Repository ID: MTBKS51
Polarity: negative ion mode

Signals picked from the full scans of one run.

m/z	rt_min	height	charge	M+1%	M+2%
764.818	0.73	6.3e1	-	-	-
858.813	0.73	5.9e1	-	-	-
426.906	0.73	5.4e1	-	-	-
548.842	0.74	9.5e1	-	-	-
289.936	0.74	1.6e2	-	-	-
272.952	0.75	1.0e3	-	-	-
274.954	0.75	3.9e2	-	-	-
273.957	0.75	3.5e2	-	-	-
114.985	0.75	3.3e2	-	-	-
158.973	0.76	8.9e2	-	-	-
159.978	0.76	2.3e2	-	-	-
160.976	0.76	2.1e2	-	-	-
326.896	0.77	7.3e2	-	-	-
410.854	0.77	6.0e2	-	-	-
426.834	0.77	1.8e2	-	-	-
664.732	0.77	1.1e2	-	-	-
1558.279	0.78	1.6e2	-	-	-
700.704	0.78	9.4e1	-	-	-
616.741	0.78	8.4e1	-	-	-
464.795	0.79	1.0e3	-	-	-
548.754	0.79	1.0e3	-	-	-
632.715	0.79	8.7e2	-	-	-
716.675	0.79	7.8e2	1	12	58
800.636	0.79	7.4e2	-	-	-
550.752	0.79	5.4e2	-	-	-
884.596	0.79	5.1e2	-	-	-
802.637	0.79	5.0e2	-	-	-
634.715	0.79	4.5e2	-	-	-
886.600	0.79	4.4e2	-	-	-
382.837	0.79	4.4e2	-	-	-
466.795	0.79	3.9e2	-	-	-
970.556	0.79	3.5e2	-	-	-
1054.518	0.79	3.5e2	-	-	-
1138.479	0.79	3.2e2	1	40	55
1222.441	0.79	2.9e2	1	44	-
1220.437	0.79	2.4e2	-	-	-
1390.363	0.79	2.2e2	-	-	-
1474.324	0.79	1.9e2	-	-	-
1304.398	0.79	1.9e2	1	70	-
1137.477	0.79	1.5e2	-	-	-
